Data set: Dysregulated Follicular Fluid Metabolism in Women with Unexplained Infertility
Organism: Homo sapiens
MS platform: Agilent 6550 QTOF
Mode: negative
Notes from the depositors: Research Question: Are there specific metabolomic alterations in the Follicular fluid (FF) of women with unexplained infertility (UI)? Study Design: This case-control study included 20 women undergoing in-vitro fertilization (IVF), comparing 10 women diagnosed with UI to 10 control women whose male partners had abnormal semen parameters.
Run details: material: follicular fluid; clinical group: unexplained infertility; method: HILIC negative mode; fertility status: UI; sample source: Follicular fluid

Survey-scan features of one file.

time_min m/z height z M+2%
16.14 350.1130 8.9e2 - -
16.14 187.0659 6.5e2 - -
16.14 243.0509 5.3e2 - -
16.14 221.0604 5.0e2 - -
16.14 166.0446 4.9e2 - -
16.14 342.0211 4.9e2 - -
16.14 157.8590 4.3e2 - -
16.19 177.0197 2.3e3 - -
16.19 487.0524 5.9e2 - -
16.19 378.0869 5.2e2 - -
16.19 129.0518 5.0e2 - -
16.19 444.0973 4.5e2 - -
16.21 529.2424 1.3e3 - -
16.21 132.9938 9.6e2 - -
16.21 306.0580 5.5e2 - -
16.21 279.0372 5.2e2 - -
16.22 225.0403 1.0e3 - -
16.22 163.0205 8.1e2 - -
16.22 412.1079 7.8e2 - -
16.22 330.0766 6.2e2 - -
16.22 383.1803 5.6e2 - -
16.22 164.9236 5.2e2 - -
16.22 205.0307 5.2e2 - -
16.22 404.1364 4.6e2 - -
16.22 126.0170 4.4e2 - -
16.24 159.8416 2.0e3 - -
16.24 186.0732 2.0e3 - -
16.24 210.9270 9.4e2 - -
16.24 318.0890 6.3e2 - -
16.24 255.0108 6.1e2 - -
16.26 251.0328 1.2e3 - -
16.26 162.0375 6.3e2 - -
16.26 239.0189 6.2e2 - -
16.26 424.0888 5.5e2 - -
16.26 386.1415 4.2e2 - -
16.29 154.9440 2.0e3 - -
16.29 151.0230 9.4e2 - -
16.29 159.0090 8.7e2 - -
16.29 256.0557 7.1e2 - -
16.29 127.0006 5.3e2 - -
16.34 258.9165 2.1e3 - -
16.34 220.0601 9.5e2 - -
16.34 265.0912 6.9e2 - -
16.34 217.0429 6.7e2 - -
16.34 310.0912 5.0e2 - -
16.34 263.1012 4.9e2 - -
16.34 420.0929 4.5e2 - -
16.39 617.2940 8.6e2 - -
16.39 217.0263 6.7e2 - -
16.40 297.0230 1.3e3 - -
16.40 304.0569 1.3e3 - -
16.40 187.0717 1.1e3 - -
16.40 350.1169 9.3e2 - -
16.40 333.1015 8.6e2 - -
16.40 277.0478 8.4e2 - -
16.40 306.0557 6.8e2 - -
16.40 131.0324 4.5e2 - -
16.42 215.0264 1.3e3 - -
16.42 174.0392 9.8e2 - -
16.42 391.1005 8.5e2 - -
16.42 265.0872 8.3e2 - -
16.42 442.0993 7.5e2 - -
16.42 335.1230 7.1e2 - -
16.42 257.9198 5.6e2 - -
16.42 405.1728 4.5e2 - -
16.42 192.0524 4.4e2 - -
16.44 287.0671 9.1e2 - -
16.44 354.1422 7.3e2 - -
16.44 404.1339 5.1e2 - -
16.45 413.1049 2.6e3 - -
16.45 474.1630 7.7e2 - -
16.45 170.0144 7.6e2 - -
16.45 309.0431 6.4e2 - -
16.45 399.1075 4.9e2 - -
16.45 480.0675 4.3e2 - -
16.49 330.0816 5.5e2 - -
16.49 188.0519 5.4e2 - -
16.49 121.0265 4.4e2 - -
16.54 377.0812 2.7e3 - -
16.54 731.0173 2.5e3 1 50
16.54 208.9304 9.2e2 - -
16.54 289.0638 9.1e2 - -
16.54 218.0616 8.2e2 - -
16.54 879.0320 6.6e2 - -
16.54 211.9700 6.1e2 - -
16.54 347.1275 6.0e2 - -
16.54 243.0469 4.5e2 - -
16.54 370.1136 4.4e2 - -
16.59 783.3777 1.9e3 - -
16.59 146.0218 1.1e3 - -
16.59 232.0600 9.8e2 - -
16.59 237.0570 6.6e2 - -
16.59 933.0506 6.3e2 - -
16.59 179.0527 6.1e2 - -
16.59 785.0301 6.0e2 - -
16.59 432.1263 5.2e2 - -
16.59 397.1679 4.6e2 - -
16.59 392.0922 4.5e2 - -
16.61 811.3724 1.6e3 - -
16.61 683.4450 1.1e3 - -
16.61 144.8665 1.1e3 - -
16.61 871.4293 9.2e2 - -
16.61 437.2959 9.1e2 - -
16.61 147.0059 8.5e2 - -
16.61 421.0900 6.9e2 - -
16.61 835.0380 4.6e2 - -
16.65 699.4620 2.7e3 - -
16.65 701.4648 1.8e3 - -
16.65 577.3478 1.3e3 - -
16.65 733.0208 1.3e3 1 -
16.65 367.2376 1.1e3 - -
16.65 128.8887 1.0e3 - -
16.65 146.8631 8.8e2 - -
16.65 238.0464 8.1e2 - -
16.65 396.2721 7.7e2 - -
16.65 365.0441 7.3e2 - -
16.68 409.3040 2.7e3 - -
16.68 155.8619 1.8e3 - -
16.68 473.0641 1.2e3 - -
16.68 130.8863 1.2e3 - -
16.68 450.0620 1.1e3 - -
16.68 103.0008 1.1e3 - -
16.68 481.2224 9.8e2 - -
16.68 436.5654 8.2e2 - -
16.68 643.2341 7.8e2 - -
16.74 489.1543 1.1e3 - -
16.74 445.0630 9.7e2 - -
16.74 367.0743 9.4e2 - -
16.74 261.0518 9.3e2 - -
16.74 425.0817 9.2e2 - -
16.74 194.9012 7.5e2 - -
16.74 488.1579 7.4e2 - -
16.74 502.0654 6.2e2 - -
16.74 229.1142 5.9e2 - -
16.78 737.5257 2.6e3 - -
16.78 485.3399 2.4e3 - -
16.78 457.3097 2.3e3 - -
16.78 471.3261 1.8e3 - -
16.78 561.3444 1.8e3 - -
16.78 537.3312 1.5e3 - -
16.78 493.2857 1.4e3 - -
16.78 521.3172 1.4e3 - -
16.78 739.5249 1.3e3 - -
16.78 451.5709 1.1e3 - -
16.78 817.1310 1.1e3 - -
16.78 391.0955 1.1e3 - -
16.78 517.3019 1.1e3 - -
16.78 395.0942 1.0e3 - -
16.78 515.5585 9.0e2 - -
16.78 321.0713 8.5e2 - -
16.78 187.0679 6.6e2 - -
16.82 281.2437 2.4e3 - -
16.82 495.0588 2.3e3 2 -
16.82 242.1716 1.9e3 - -
16.82 442.0659 1.7e3 2 -
16.82 443.2950 1.4e3 - -
16.82 220.1426 1.4e3 - -
16.82 374.0817 1.2e3 - -
16.82 708.5827 1.1e3 - -
16.82 473.5668 8.8e2 - -
16.82 637.0099 8.7e2 - -
16.82 437.0701 8.5e2 - -
16.82 429.2812 8.2e2 - -
16.82 428.0659 6.9e2 - -
16.86 802.5490 2.6e3 - -
16.86 153.8651 2.2e3 - -
16.86 792.5212 1.8e3 2 -
16.86 443.0922 1.1e3 - -
16.86 857.0357 1.1e3 - -
16.86 524.0612 1.1e3 - -
16.86 761.0248 1.0e3 - -
16.86 635.0417 9.6e2 - -
16.86 673.0166 8.7e2 - -
16.86 215.0214 7.8e2 - -
16.86 450.5628 7.7e2 - -
16.92 969.0450 2.1e3 - -
16.92 935.0351 2.1e3 - -
16.92 917.0386 2.0e3 - -
16.92 957.0387 2.0e3 - -
16.92 899.0391 2.0e3 - -
16.92 915.0318 2.0e3 - -
16.92 967.0410 2.0e3 - -
16.92 927.0317 1.9e3 - -
16.92 995.0480 1.9e3 - -
16.92 955.0412 1.9e3 - -
16.92 951.0388 1.8e3 - -
16.92 965.0458 1.8e3 - -
16.92 921.0359 1.8e3 - -
16.92 975.0474 1.8e3 - -
16.92 977.0471 1.8e3 - -
16.92 905.0316 1.8e3 - -
16.92 989.0527 1.8e3 - -
16.92 971.0458 1.8e3 - -
16.92 945.0459 1.7e3 - -
16.92 963.0469 1.7e3 - -
16.92 997.0458 1.7e3 - -
16.92 847.0298 1.7e3 - -
16.92 961.0473 1.7e3 - -
16.92 907.0323 1.7e3 - -
16.92 941.0354 1.7e3 - -
